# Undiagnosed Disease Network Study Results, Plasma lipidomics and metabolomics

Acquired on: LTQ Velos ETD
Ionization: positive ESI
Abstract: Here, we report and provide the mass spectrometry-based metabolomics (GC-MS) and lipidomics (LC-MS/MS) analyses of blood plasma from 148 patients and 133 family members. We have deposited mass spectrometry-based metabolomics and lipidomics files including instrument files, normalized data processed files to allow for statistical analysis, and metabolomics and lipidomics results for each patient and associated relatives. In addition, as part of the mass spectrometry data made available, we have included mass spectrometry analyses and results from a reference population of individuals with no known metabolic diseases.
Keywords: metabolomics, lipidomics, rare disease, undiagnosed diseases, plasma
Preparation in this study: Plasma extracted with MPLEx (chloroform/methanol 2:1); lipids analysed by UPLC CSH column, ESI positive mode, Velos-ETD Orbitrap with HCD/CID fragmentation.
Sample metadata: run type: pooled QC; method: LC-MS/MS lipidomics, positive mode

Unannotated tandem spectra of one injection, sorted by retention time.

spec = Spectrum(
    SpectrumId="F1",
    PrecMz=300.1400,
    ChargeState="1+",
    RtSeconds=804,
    peak_list=[(106.0265,0.31),(110.0062,0.07),(110.9781,0.06),(113.9844,0.06),(152.0379,0.07),(194.0638,0.09),(196.2190,0.10),(202.2366,0.05),(204.0167,0.08),(204.8907,0.15),(210.2610,0.11),(226.1215,0.28),(227.0546,0.16),(237.1654,0.07),(239.9465,0.38),(242.0710,0.19),(253.0405,0.07),(254.3046,0.06),(257.2565,0.16),(258.2223,0.50),(261.8828,0.05),(264.0813,0.12),(265.0239,0.15),(282.3029,0.89),(283.1835,1.00),(286.1665,0.06)]
)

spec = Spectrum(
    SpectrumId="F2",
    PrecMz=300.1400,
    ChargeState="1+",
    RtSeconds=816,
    peak_list=[(80.9934,0.12),(90.0282,0.04),(106.0140,0.05),(108.1174,0.03),(111.0738,0.24),(125.1032,0.03),(137.0682,0.19),(140.1751,0.16),(145.8250,0.05),(148.0379,0.07),(152.0532,0.07),(168.0860,0.09),(191.1797,0.08),(199.9308,0.08),(212.0977,0.11),(213.2445,0.10),(225.2225,0.12),(226.9735,0.12),(237.1667,0.06),(240.1261,0.03),(241.1027,0.06),(243.9411,0.05),(254.2622,0.24),(255.2094,0.14),(268.1997,0.08),(272.1086,0.28),(282.2502,0.77),(283.2436,1.00),(283.8574,0.07)]
)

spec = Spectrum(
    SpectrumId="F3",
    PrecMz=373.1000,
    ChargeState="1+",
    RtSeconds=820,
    peak_list=[(97.9205,0.04),(114.0754,0.03),(173.8722,0.04),(186.0574,0.08),(213.9720,0.04),(239.9475,0.04),(252.8671,0.04),(266.9987,0.07),(268.9960,0.38),(283.0475,0.06),(285.0098,0.21),(286.0096,0.17),(287.0068,0.91),(347.0966,0.04),(357.0677,1.00)]
)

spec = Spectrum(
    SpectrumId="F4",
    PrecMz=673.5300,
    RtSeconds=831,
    peak_list=[(183.9908,1.00),(237.0066,0.03),(237.9708,0.02),(577.8897,0.03),(623.9496,0.15),(655.4210,0.10)]
)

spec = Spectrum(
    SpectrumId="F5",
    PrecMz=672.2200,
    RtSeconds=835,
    peak_list=[(149.0448,0.08),(163.0603,0.25),(181.0711,0.06),(221.0842,0.18),(237.0793,1.00),(239.0948,0.06),(253.0747,0.03),(281.0511,0.19),(285.0102,0.03),(297.0457,0.03),(299.0613,0.15),(311.0978,0.22),(327.0928,0.26),(341.0176,0.03),(355.0697,0.85),(400.9843,0.06),(401.1124,0.06),(415.0365,0.13),(429.0874,0.03),(489.0560,0.05)]
)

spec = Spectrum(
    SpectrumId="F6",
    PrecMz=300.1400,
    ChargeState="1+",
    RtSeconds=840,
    peak_list=[(106.0974,0.06),(109.0850,0.09),(114.1120,0.15),(127.0045,0.04),(128.0490,0.02),(128.9333,0.11),(168.1814,0.15),(176.0537,0.05),(181.1361,0.04),(186.1000,0.10),(203.0225,0.04),(212.2540,0.03),(214.0888,0.10),(226.1387,0.03),(236.9517,0.07),(240.1350,0.37),(241.1334,0.03),(241.9156,0.05),(259.2249,0.03),(264.1916,0.11),(271.7802,0.06),(283.2385,1.00)]
)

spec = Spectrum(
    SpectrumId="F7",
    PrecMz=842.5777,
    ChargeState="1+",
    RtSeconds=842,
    peak_list=[(228.0477,0.03),(265.1620,0.10),(325.2534,0.14),(341.1119,0.05),(383.3777,0.05),(507.5090,0.05),(522.6815,0.03),(526.0190,0.06),(600.4247,0.06),(621.3315,0.11),(643.5342,0.05),(669.8456,0.28),(695.4982,0.09),(698.8689,0.04),(726.5233,0.11),(749.9838,0.21),(757.0919,0.36),(757.9355,0.10),(762.4612,0.05),(772.7755,0.24),(779.1605,0.08),(782.8014,0.07),(783.8370,0.08),(791.7226,0.37),(798.3398,0.12),(806.3329,0.15),(807.7281,0.30),(815.2381,0.07),(824.6082,1.00)]
)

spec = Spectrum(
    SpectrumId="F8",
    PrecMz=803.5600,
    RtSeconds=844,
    peak_list=[(184.0724,0.03),(203.1424,0.02),(219.1743,1.00),(220.1777,0.80),(221.1810,0.17)]
)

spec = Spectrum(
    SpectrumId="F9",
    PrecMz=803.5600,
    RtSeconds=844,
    peak_list=[(203.0567,0.07),(204.0894,0.05),(219.1131,1.00),(220.1094,0.77),(221.0930,0.19),(561.3367,0.03),(729.6015,0.04),(730.4006,0.06),(784.3626,0.02),(785.3699,0.08),(786.4019,0.32)]
)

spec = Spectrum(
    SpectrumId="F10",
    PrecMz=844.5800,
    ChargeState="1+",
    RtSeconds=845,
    peak_list=[(184.0841,0.08),(197.1133,0.09),(264.2765,0.58),(283.0586,0.25),(326.2095,0.07),(369.3957,0.12),(490.5400,0.15),(502.4390,0.87),(504.5551,0.22),(513.2568,0.08),(518.2653,0.07),(520.5765,0.33),(522.0181,0.09),(618.6679,0.09),(629.7533,0.09),(644.4026,0.15),(655.4865,0.07),(682.6823,0.24),(700.6066,0.07),(714.4962,0.17),(732.5076,0.10),(746.7164,0.07),(756.3856,0.16),(758.6650,0.14),(759.3802,0.08),(764.5690,0.09),(781.4520,0.13),(785.5020,1.00),(786.6184,0.38),(787.7198,0.17),(788.4185,0.22),(801.7092,0.07),(808.7137,0.07),(810.6510,0.09),(826.4635,0.29),(827.4158,0.07)]
)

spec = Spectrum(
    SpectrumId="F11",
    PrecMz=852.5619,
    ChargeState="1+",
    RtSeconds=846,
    peak_list=[(183.8422,0.15),(255.2141,0.16),(282.1803,0.16),(381.2640,0.14),(385.2178,0.17),(402.8227,0.19),(406.2622,0.16),(416.0534,0.34),(456.4303,0.22),(476.2557,0.25),(517.2294,0.50),(530.4153,0.14),(543.5089,0.14),(545.0621,0.14),(567.3710,0.17),(579.9147,0.14),(582.4205,0.14),(608.2023,0.26),(614.3348,0.14),(634.4115,0.24),(657.5600,0.14),(684.4246,0.13),(689.6102,0.31),(691.9415,0.18),(716.9451,0.17),(731.3420,0.22),(757.0919,0.55),(789.4333,0.28),(792.5264,0.53),(793.5021,0.62),(794.3723,0.47),(795.0457,0.25),(816.6964,0.16),(820.3281,0.19),(834.2290,0.93),(835.3069,1.00)]
)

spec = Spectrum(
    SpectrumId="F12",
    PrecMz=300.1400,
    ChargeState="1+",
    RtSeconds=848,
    peak_list=[(140.8355,0.03),(152.9835,0.17),(156.0232,0.02),(183.1210,0.05),(198.0298,0.02),(198.9498,0.03),(214.2484,0.04),(222.0225,0.09),(223.0181,0.03),(232.2017,0.06),(236.0823,0.07),(240.2862,0.05),(245.1806,0.03),(252.2773,0.03),(254.2500,0.07),(255.2191,0.05),(258.1450,0.06),(265.1655,0.20),(282.1694,0.39),(283.1885,1.00),(291.2726,0.09)]
)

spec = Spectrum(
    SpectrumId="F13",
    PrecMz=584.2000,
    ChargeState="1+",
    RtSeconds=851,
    peak_list=[(237.0794,1.00),(238.0800,0.32),(239.0760,0.55),(311.0980,0.05),(312.0989,0.02),(313.0953,0.06)]
)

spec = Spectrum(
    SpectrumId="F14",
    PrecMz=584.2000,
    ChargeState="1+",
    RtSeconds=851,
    peak_list=[(237.0655,0.21),(238.0945,0.08),(239.0724,0.15),(311.1069,0.02),(313.1273,0.03),(373.1145,0.05),(533.3149,0.02),(535.0355,1.00)]
)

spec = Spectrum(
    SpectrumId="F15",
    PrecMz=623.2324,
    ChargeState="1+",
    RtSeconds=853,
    peak_list=[(181.1419,0.03),(225.1246,0.04),(291.2360,0.03),(301.3272,0.03),(333.6570,0.03),(337.2403,0.13),(339.3370,0.07),(361.4448,0.03),(408.4484,0.03),(415.1881,0.04),(420.4337,0.04),(434.3948,0.03),(469.4216,0.03),(485.4062,0.04),(486.4782,0.04),(491.3658,0.05),(493.3495,0.04),(494.5951,0.07),(511.3094,0.13),(535.1688,0.06),(548.7168,0.03),(549.4373,0.03),(562.9076,0.05),(563.8329,0.04),(564.5602,0.07),(565.5144,0.05),(567.3204,1.00),(571.7177,0.02),(581.2604,0.03),(587.4101,0.05),(588.0319,0.03),(589.1191,0.03),(605.4998,0.14),(606.5394,0.08),(614.7834,0.14),(615.4571,0.06)]
)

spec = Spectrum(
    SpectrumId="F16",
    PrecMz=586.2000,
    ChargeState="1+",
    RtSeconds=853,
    peak_list=[(237.0794,0.67),(238.0799,0.42),(239.0759,1.00),(240.0768,0.22),(241.0722,0.16),(312.0982,0.02),(313.0951,0.07),(314.0980,0.02),(315.0926,0.03)]
)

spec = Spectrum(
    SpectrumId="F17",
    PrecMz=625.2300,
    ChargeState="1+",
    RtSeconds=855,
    peak_list=[(223.0688,0.13),(227.1411,0.22),(307.1243,0.19),(321.1159,0.17),(325.0373,0.23),(331.2876,0.42),(334.1979,0.12),(343.2940,0.13),(352.9509,0.23),(363.2340,0.10),(387.1862,1.00),(396.9394,0.41),(401.2471,0.36),(417.1198,0.17),(427.1597,0.17),(432.1840,0.26),(455.2196,0.15),(509.4225,0.12),(513.4453,0.46),(538.4680,0.23),(539.2947,0.38),(561.5068,0.27),(565.4373,0.67),(568.4562,0.51),(569.3478,0.45),(572.7070,0.10),(579.0560,0.22),(580.5510,0.21),(588.2841,0.10),(589.1258,0.10),(590.0684,0.10),(593.7914,0.28),(606.4587,0.46),(607.8509,0.57),(609.1552,0.11),(616.3476,0.86)]
)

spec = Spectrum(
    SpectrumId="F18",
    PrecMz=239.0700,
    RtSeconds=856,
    peak_list=[(73.0648,0.84),(89.1139,0.17),(133.0534,0.40),(142.8280,0.15),(165.1813,0.07),(175.1550,0.06),(177.0439,0.26),(178.2202,0.15),(180.1655,0.64),(181.1208,0.61),(193.0479,0.34),(203.1398,0.22),(221.1554,1.00),(229.9111,0.11)]
)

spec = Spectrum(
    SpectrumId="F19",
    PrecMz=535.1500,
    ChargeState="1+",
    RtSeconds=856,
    peak_list=[(107.0526,0.02),(149.0451,0.04),(163.0607,0.14),(165.0565,0.04),(181.0716,0.04),(207.0320,0.06),(208.0309,0.03),(221.0846,0.08),(222.0866,0.03),(223.0285,0.03),(223.0801,0.05),(225.0429,0.15),(226.0419,0.04),(227.0396,0.10),(237.0794,1.00),(238.0797,0.32),(239.0761,0.56),(241.0381,0.04),(311.0984,0.31),(312.0979,0.15),(313.0957,0.37),(341.0156,0.02),(343.0153,0.07),(352.1013,0.03),(357.0712,0.03),(361.0291,0.03),(533.1372,0.02)]
)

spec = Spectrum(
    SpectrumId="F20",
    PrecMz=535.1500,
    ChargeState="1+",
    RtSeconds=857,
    peak_list=[(237.0547,1.00),(238.0673,0.41),(239.0825,0.72),(311.1886,0.17),(312.1212,0.09),(313.1096,0.22),(431.1996,0.02),(517.5728,0.02)]
)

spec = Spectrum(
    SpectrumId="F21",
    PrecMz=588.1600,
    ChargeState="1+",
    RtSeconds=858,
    peak_list=[(237.1368,0.03),(238.2567,0.07),(239.1224,0.16),(240.0702,0.07),(241.0741,0.13),(242.0721,0.03),(375.1548,0.03),(537.2726,0.05),(538.2532,0.10),(539.1478,1.00)]
)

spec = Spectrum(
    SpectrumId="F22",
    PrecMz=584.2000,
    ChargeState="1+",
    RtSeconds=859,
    peak_list=[(237.0793,1.00),(238.0798,0.31),(239.0757,0.54),(311.0977,0.05),(312.0985,0.03),(313.0952,0.06)]
)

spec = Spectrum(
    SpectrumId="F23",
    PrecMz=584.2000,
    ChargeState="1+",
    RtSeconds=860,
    peak_list=[(237.1200,0.24),(238.0271,0.09),(239.0495,0.17),(311.1230,0.03),(313.0468,0.03),(373.0517,0.06),(534.2836,0.10),(535.0939,1.00)]
)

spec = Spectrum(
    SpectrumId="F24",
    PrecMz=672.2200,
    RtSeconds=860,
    peak_list=[(149.0449,0.06),(163.0605,0.21),(181.0712,0.04),(221.0845,0.13),(237.0795,1.00),(239.0951,0.04),(253.0741,0.13),(281.0512,0.16),(285.0099,0.03),(297.0446,0.02),(299.0619,0.11),(311.0981,0.12),(327.0931,0.47),(341.0183,0.06),(355.0700,0.69),(359.0289,0.04),(400.9849,0.04),(401.1118,0.05),(415.0361,0.10),(429.0887,0.12),(489.0573,0.04)]
)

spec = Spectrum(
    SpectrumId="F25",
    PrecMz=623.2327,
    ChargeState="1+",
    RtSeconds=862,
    peak_list=[(171.0131,0.12),(174.8555,0.08),(213.0636,0.12),(239.1724,0.12),(241.2589,0.11),(311.3230,0.14),(313.2722,0.36),(322.3567,0.08),(337.3304,0.24),(339.3209,0.16),(342.2184,0.10),(363.2281,0.08),(477.4645,0.16),(478.3712,0.10),(486.3994,0.07),(489.2987,0.07),(494.4555,0.10),(503.2805,0.08),(511.1708,0.08),(513.1382,0.09),(538.3280,0.12),(549.4517,0.08),(562.6979,0.09),(563.3635,0.10),(564.1589,0.07),(565.4385,0.13),(567.3736,1.00),(568.2100,0.11),(576.9371,0.14),(587.4197,0.08),(604.4761,0.11),(605.5652,0.46),(606.3707,0.15),(608.0910,0.13),(613.7519,0.09),(615.2654,0.43)]
)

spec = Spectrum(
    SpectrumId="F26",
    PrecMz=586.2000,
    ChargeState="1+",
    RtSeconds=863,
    peak_list=[(237.0793,0.68),(238.0799,0.36),(239.0757,1.00),(240.0770,0.26),(241.0721,0.16),(312.1002,0.03),(313.0943,0.08),(314.0942,0.03),(315.0950,0.03)]
)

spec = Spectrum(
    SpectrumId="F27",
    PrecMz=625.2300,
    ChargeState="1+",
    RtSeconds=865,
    peak_list=[(313.2206,0.95),(314.3720,0.57),(315.3825,0.29),(338.3485,0.29),(339.2882,0.55),(367.1886,0.33),(387.1315,0.85),(399.3581,0.33),(411.3673,0.28),(421.2625,0.38),(431.2090,0.38),(435.2511,0.30),(455.4365,0.33),(481.5549,0.28),(494.5622,0.28),(526.0522,0.96),(535.0973,0.36),(539.1197,0.30),(540.2171,0.74),(541.1481,1.00),(550.3932,0.31),(563.4525,0.53),(566.2908,0.41),(567.5189,0.62),(572.5087,0.44),(576.3215,0.28),(580.2975,0.45),(581.3613,0.30),(589.3304,0.45),(590.2041,0.30),(593.3766,0.35),(598.2819,0.33),(606.6082,0.89),(607.5440,0.97),(608.3673,0.68),(616.0557,0.47)]
)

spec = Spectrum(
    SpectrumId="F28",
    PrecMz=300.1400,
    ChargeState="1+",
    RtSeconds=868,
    peak_list=[(95.0942,0.05),(100.0814,0.08),(122.0821,0.10),(140.0115,0.13),(182.1296,0.04),(196.2336,0.02),(198.9501,0.02),(215.0496,0.05),(229.1564,0.02),(240.2406,0.09),(241.0825,0.07),(256.0350,0.10),(265.2073,0.30),(282.2803,1.00),(283.2830,0.81)]
)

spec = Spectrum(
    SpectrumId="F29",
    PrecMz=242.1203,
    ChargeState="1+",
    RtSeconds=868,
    peak_list=[(66.9712,0.05),(81.0102,0.06),(86.0482,0.08),(89.0928,0.04),(97.1164,0.03),(100.0818,0.06),(109.1118,0.03),(110.0994,0.05),(127.0149,0.09),(135.1286,0.07),(143.1342,0.04),(153.1854,0.10),(156.1225,0.05),(158.9892,0.03),(166.0540,0.12),(166.9445,0.12),(169.0023,0.16),(171.0073,0.03),(177.1468,0.10),(181.9350,1.00),(185.9074,0.03),(188.1596,0.06),(193.1446,0.03),(196.1897,0.05),(197.1062,0.07),(198.0386,0.06),(200.1910,0.15),(200.8855,0.08),(202.0131,0.03),(207.1286,0.04),(214.2306,0.03),(214.9568,0.11),(223.0782,0.25),(224.0361,0.91),(225.0909,0.33),(227.1263,0.04)]
)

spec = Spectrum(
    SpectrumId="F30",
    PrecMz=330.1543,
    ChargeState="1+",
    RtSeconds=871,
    peak_list=[(124.1027,0.03),(137.1386,0.02),(139.0939,0.04),(145.0690,0.14),(157.1466,0.03),(180.1519,0.02),(181.9942,0.05),(183.0887,0.03),(186.0238,0.40),(187.0917,0.11),(197.0793,0.05),(198.1486,0.03),(207.0792,1.00),(235.0323,0.02),(237.3002,0.02),(239.1266,0.04),(245.1022,0.04),(254.2325,0.05),(255.1404,0.03),(256.2160,0.04),(258.0861,0.06),(268.3219,0.30),(269.2840,0.13),(272.3162,0.05),(284.2270,0.02),(294.1687,0.05),(295.3535,0.06),(311.2102,0.07),(312.3314,0.19),(313.2949,0.24),(321.1143,0.03)]
)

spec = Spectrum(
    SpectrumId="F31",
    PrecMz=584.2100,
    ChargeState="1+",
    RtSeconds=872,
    peak_list=[(237.0795,1.00),(238.0802,0.31),(239.0760,0.56),(311.0992,0.05),(312.0970,0.03),(313.0950,0.05)]
)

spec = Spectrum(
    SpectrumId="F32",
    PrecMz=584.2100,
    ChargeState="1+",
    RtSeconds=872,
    peak_list=[(237.0425,0.25),(238.0260,0.10),(239.0672,0.16),(311.1741,0.02),(312.2368,0.02),(313.1228,0.02),(371.1646,0.02),(373.1679,0.08),(533.3465,0.02),(534.3452,0.10),(535.1460,1.00)]
)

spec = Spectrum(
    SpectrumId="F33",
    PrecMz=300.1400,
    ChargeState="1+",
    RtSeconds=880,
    peak_list=[(114.1074,0.03),(119.0445,0.06),(152.1212,0.04),(159.1063,0.02),(186.1086,0.03),(193.2184,0.02),(195.1057,0.04),(199.2106,0.10),(199.9926,0.05),(201.1555,0.14),(215.1045,0.04),(220.1298,0.07),(225.1471,0.03),(226.1956,0.10),(237.2834,0.13),(239.2328,0.06),(254.2637,0.03),(258.3235,0.08),(259.0889,0.09),(264.3000,0.09),(271.1209,0.05),(272.2760,0.06),(282.0262,0.69),(283.2096,1.00),(284.6951,0.06)]
)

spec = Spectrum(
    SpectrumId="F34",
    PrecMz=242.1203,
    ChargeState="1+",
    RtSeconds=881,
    peak_list=[(81.0940,0.13),(98.1222,0.07),(107.0794,0.03),(111.0684,0.06),(122.1346,0.12),(123.0410,0.04),(124.0910,0.06),(130.1600,0.04),(139.0446,0.04),(142.1423,0.22),(154.0348,0.03),(164.1549,0.04),(165.0686,0.18),(166.0856,0.13),(168.1550,0.03),(169.1347,0.09),(180.1062,0.02),(181.9499,0.93),(183.1681,0.34),(184.1229,0.24),(186.0795,0.03),(196.1871,0.07),(197.1681,0.05),(199.2308,0.12),(200.0909,0.35),(200.8666,0.03),(205.2024,0.09),(206.1591,0.08),(207.0555,0.09),(209.0200,0.08),(213.1658,0.04),(214.2527,0.10),(214.8595,0.04),(224.2388,1.00),(226.0652,0.04),(226.9674,0.04)]
)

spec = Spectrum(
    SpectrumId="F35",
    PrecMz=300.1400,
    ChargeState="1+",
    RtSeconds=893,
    peak_list=[(92.9604,0.03),(123.1350,0.04),(165.0743,0.03),(170.9938,0.02),(176.1490,0.02),(177.2290,0.13),(193.9887,0.07),(197.0082,0.03),(204.9557,0.11),(226.2305,0.10),(240.1411,0.17),(258.0524,0.10),(259.0912,0.02),(265.0612,0.30),(272.1912,0.09),(282.1011,0.39),(283.1917,1.00),(284.1986,0.05)]
)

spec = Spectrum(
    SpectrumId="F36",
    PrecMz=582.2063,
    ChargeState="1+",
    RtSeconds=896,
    peak_list=[(237.1009,0.40),(311.1233,0.24),(371.0947,0.06),(385.1395,0.03),(531.8214,0.02),(533.1010,1.00)]
)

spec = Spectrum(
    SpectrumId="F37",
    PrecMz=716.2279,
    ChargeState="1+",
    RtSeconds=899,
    peak_list=[(147.0653,0.03),(149.0449,0.11),(207.0311,0.03),(221.0838,0.05),(223.0635,0.15),(225.0431,0.09),(237.0793,0.62),(266.9986,0.11),(281.0510,0.25),(285.0095,0.24),(297.0817,0.02),(299.0616,0.18),(311.0979,0.03),(341.0175,0.43),(355.0698,1.00),(359.0285,0.36),(371.1011,0.05),(415.0359,0.02),(429.0881,0.18)]
)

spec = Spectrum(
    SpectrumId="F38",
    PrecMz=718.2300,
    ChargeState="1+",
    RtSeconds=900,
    peak_list=[(147.0656,0.05),(149.0449,0.17),(221.0854,0.05),(223.0637,0.23),(224.0614,0.04),(225.0463,0.12),(226.0429,0.04),(237.0794,0.81),(238.0800,0.23),(239.0756,0.32),(266.9987,0.16),(268.9964,0.08),(281.0510,0.26),(282.0506,0.11),(283.0489,0.12),(285.0099,0.31),(286.0093,0.11),(287.0062,0.19),(294.6858,0.04),(299.0610,0.25),(300.0616,0.09),(301.0588,0.12),(341.0173,0.37),(342.0185,0.18),(343.0155,0.40),(355.0700,0.96),(356.0703,0.49),(357.0673,1.00),(359.0284,0.30),(360.0291,0.17),(361.0264,0.36),(429.0886,0.06),(430.0865,0.07),(431.0867,0.25),(557.6511,0.04),(600.8955,0.05)]
)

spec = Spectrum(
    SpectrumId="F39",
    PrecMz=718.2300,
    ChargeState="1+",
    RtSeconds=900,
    peak_list=[(223.0056,0.03),(225.0016,0.02),(281.1642,0.05),(282.0913,0.04),(283.2608,0.04),(297.1366,0.06),(298.2740,0.02),(299.1516,0.05),(342.1487,0.02),(343.1043,0.03),(355.1218,0.14),(356.2049,0.10),(357.1405,0.19),(371.1252,0.15),(372.1886,0.09),(373.1309,0.17),(429.0933,0.51),(430.1376,0.33),(431.1021,1.00),(445.0720,0.16),(446.1802,0.17),(447.1367,0.36),(505.2299,0.03),(521.2089,0.06),(652.3589,0.02),(653.2177,0.10),(667.7577,0.09),(669.0757,0.71),(683.1810,0.54)]
)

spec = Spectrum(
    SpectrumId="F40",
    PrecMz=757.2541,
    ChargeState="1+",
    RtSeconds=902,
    peak_list=[(181.1258,0.09),(183.9495,0.17),(267.0932,0.08),(321.2425,0.16),(332.3872,0.09),(341.1714,0.10),(365.1187,0.08),(379.4158,0.22),(409.4195,0.09),(425.0211,0.08),(431.4238,0.09),(433.3236,0.24),(457.1630,0.10),(465.0093,0.08),(475.5095,0.11),(494.3530,0.23),(556.6837,0.07),(573.7181,0.07),(599.6309,0.11),(614.1749,0.17),(627.1188,0.22),(684.1075,0.08),(689.2009,0.09),(695.3052,0.15),(696.4692,0.17),(697.3046,0.36),(698.3674,0.58),(703.5963,0.22),(713.7301,0.18),(719.0112,0.10),(723.3178,0.28),(727.3243,0.13),(738.5511,1.00),(739.4058,0.11),(740.4781,0.28),(747.9409,0.16)]
)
